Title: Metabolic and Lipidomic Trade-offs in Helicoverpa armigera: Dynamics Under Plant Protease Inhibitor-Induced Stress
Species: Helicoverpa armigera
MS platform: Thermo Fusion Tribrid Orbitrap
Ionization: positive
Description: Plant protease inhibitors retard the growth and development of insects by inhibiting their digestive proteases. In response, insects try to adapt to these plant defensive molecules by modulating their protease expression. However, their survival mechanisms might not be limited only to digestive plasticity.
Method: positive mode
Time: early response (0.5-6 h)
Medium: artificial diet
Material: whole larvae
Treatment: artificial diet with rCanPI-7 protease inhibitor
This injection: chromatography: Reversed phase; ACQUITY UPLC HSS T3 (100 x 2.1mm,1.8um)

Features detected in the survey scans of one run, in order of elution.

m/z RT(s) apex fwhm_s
702.5371 603 9.2e4 21
418.4045 603 7.6e4 9
672.5270 603 7.0e4 17
614.5724 603 6.6e4 9
419.3520 603 5.3e4 13
864.5592 603 5.0e4 11
902.5764 605 7.5e5 15
760.5130 605 6.4e5 21
617.5151 605 5.2e5 15
726.5072 605 4.8e5 17
705.5550 605 3.3e5 21
625.5236 605 2.6e5 35
589.4833 605 2.5e5 17
337.2738 605 1.2e5 19
471.3676 605 9.4e4 13
926.5241 605 7.8e4 13
620.4944 605 6.9e4 21
570.5099 607 9.9e5 17
575.5037 607 9.8e5 19
704.5232 607 9.1e5 24
747.5180 607 8.3e5 17
658.5116 607 4.3e5 21
446.1194 607 1.8e5 339
470.3631 607 1.8e5 13
391.2844 607 1.4e5 26
537.4518 607 1.2e5 19
749.5236 607 1.2e5 13
709.5267 607 1.2e5 21
791.4826 607 1.2e5 15
817.5714 607 1.0e5 17
680.4811 607 1.0e5 19
782.4941 607 7.5e4 17
496.4211 607 6.3e4 15
279.2319 609 9.8e5 26
615.4990 609 8.6e5 15
794.5785 609 7.2e5 11
799.5338 609 6.6e5 13
607.4937 609 5.4e5 21
671.4654 609 4.9e5 15
429.3729 609 4.1e5 22
563.4946 609 4.1e5 26
528.4992 609 3.9e5 17
635.5137 609 3.3e5 15
740.5395 609 1.2e5 11
462.3614 609 1.0e5 19
511.3281 609 9.5e4 17
634.5412 609 8.3e4 15
353.2688 609 8.2e4 15
556.4936 609 8.2e4 15
778.5889 609 7.8e4 23
533.4318 609 7.8e4 11
673.4820 609 4.4e4 13
861.5493 611 8.1e5 32
883.5317 611 6.5e5 19
629.4759 611 5.9e5 21
297.2425 611 5.3e5 28
624.5205 611 4.9e5 28
617.4548 611 2.0e5 15
905.5135 611 1.9e5 19
677.5330 611 1.6e5 9
965.7063 611 1.2e5 15
846.5500 611 1.1e5 11
445.3348 611 8.5e4 15
973.5014 611 7.1e4 17
591.4394 611 5.1e4 15
547.4727 611 4.4e4 9
790.5600 613 7.3e5 15
696.5416 613 5.7e5 17
713.5450 613 4.2e5 17
872.5652 613 2.7e5 15
623.5361 613 2.3e5 15
698.4995 613 1.3e5 11
775.5600 613 1.2e5 9
613.5238 613 1.0e5 13
830.4933 613 1.0e5 9
773.5341 613 1.0e5 11
563.4674 613 9.7e4 17
745.5477 613 9.5e4 19
610.5415 613 6.7e4 11
633.5095 614 1.1e6 19
739.5365 614 3.1e5 15
808.5112 614 2.7e5 15
564.5357 614 2.2e5 21
736.5340 614 2.2e5 15
623.4632 614 1.7e5 19
430.3762 614 1.3e5 19
571.4337 614 1.3e5 15
710.4738 614 1.2e5 13
787.5600 614 1.2e5 8
263.2370 614 1.1e5 26
490.4259 614 7.8e4 19
636.5570 614 5.9e4 11
790.5365 616 4.5e5 17
820.5080 616 4.0e5 8
617.4761 616 1.7e5 11
768.4971 616 1.5e5 8
778.0316 616 1.2e5 8
581.5154 616 1.0e5 13
599.3803 616 6.3e4 11
866.5762 618 5.2e5 9
699.5433 618 3.1e5 8
730.5005 618 3.1e5 9
722.5133 618 2.3e5 11
605.4759 618 1.7e5 23
484.3789 618 1.7e5 13
810.5301 618 1.6e5 8
623.4434 618 1.6e5 8
795.5155 618 1.5e5 11
624.5562 618 1.4e5 15
824.5773 618 1.3e5 17
842.5550 618 1.3e5 13
423.4198 618 1.3e5 8
723.5422 618 1.0e5 13
669.4950 618 9.3e4 8
963.6912 618 7.2e4 13
312.1653 618 5.8e4 21
770.5341 618 4.8e4 11
573.4493 620 8.8e5 7
608.5255 620 8.3e5 7
487.3786 620 5.7e5 14
490.4621 620 5.6e5 7
606.5096 620 4.4e5 7
600.5202 620 3.6e5 9
786.6015 620 3.4e5 19
654.5678 620 3.2e5 9
958.7355 620 2.9e5 9
788.5352 620 2.9e5 15
681.4950 620 2.5e5 9
758.4712 620 2.5e5 7
530.4548 620 2.1e5 6
445.3679 620 1.7e5 11
299.2582 620 1.2e5 50
727.5759 622 1.1e6 14
573.4886 622 6.5e5 19
743.5698 622 3.5e5 9
960.7495 622 2.5e5 13
698.5574 622 9.5e4 7
832.5850 624 8.7e5 7
677.5244 626 9.7e5 12
744.5335 626 9.0e5 12
827.6125 629 4.0e5 35
704.5697 632 8.0e5 12
795.0683 636 7.3e5 14
776.1205 637 1.2e6 15
553.4834 637 5.8e5 19
718.5384 637 5.1e5 26
1196.3365 639 1.2e6 24
627.5391 639 1.1e6 24
604.5385 639 5.5e5 17
598.5305 643 3.9e5 17
464.1437 643 3.5e5 26
854.5758 644 1.1e6 9
885.5457 644 9.2e5 17
537.4882 644 5.8e5 9
767.5619 644 5.5e5 19
749.5312 644 4.7e5 14
791.5435 644 4.3e5 10
575.4654 644 2.5e5 14
657.5064 646 1.1e6 10
826.6059 646 9.6e5 31
617.5145 646 6.9e5 10
635.5247 646 4.9e5 10
1182.3250 646 4.1e5 10
700.5721 648 9.4e5 10
723.5407 648 8.8e5 14
801.5477 648 8.5e5 10
601.4807 648 8.4e5 9
728.5780 648 5.1e5 26
277.2162 648 4.8e5 16
874.5820 648 4.2e5 11
698.5136 648 4.1e5 9
691.5402 648 4.0e5 12
589.4827 648 3.9e5 23
591.4990 648 3.9e5 19
555.4983 648 3.7e5 17
470.3712 648 3.7e5 17
333.2998 648 2.7e5 14
573.4488 649 1.1e6 9
612.5926 649 1.1e6 10
598.5416 649 7.5e5 16
673.5288 649 6.7e5 10
603.4962 649 6.4e5 14
692.5786 649 5.7e5 9
574.4806 649 4.8e5 7
960.7496 649 4.4e5 16
562.5177 649 3.0e5 9
958.7339 649 2.9e5 16
504.4780 649 2.8e5 14
792.5736 651 9.0e5 11
580.4933 651 6.0e5 12
691.5758 651 6.0e5 12
810.5262 651 4.6e5 12
721.5866 653 1.1e6 11
581.5142 653 1.0e6 19
469.3676 653 9.3e5 17
608.5254 653 8.5e5 12
559.4725 653 6.3e5 11
760.4872 653 6.2e5 9
369.3515 653 6.1e5 14
783.5176 653 5.5e5 9
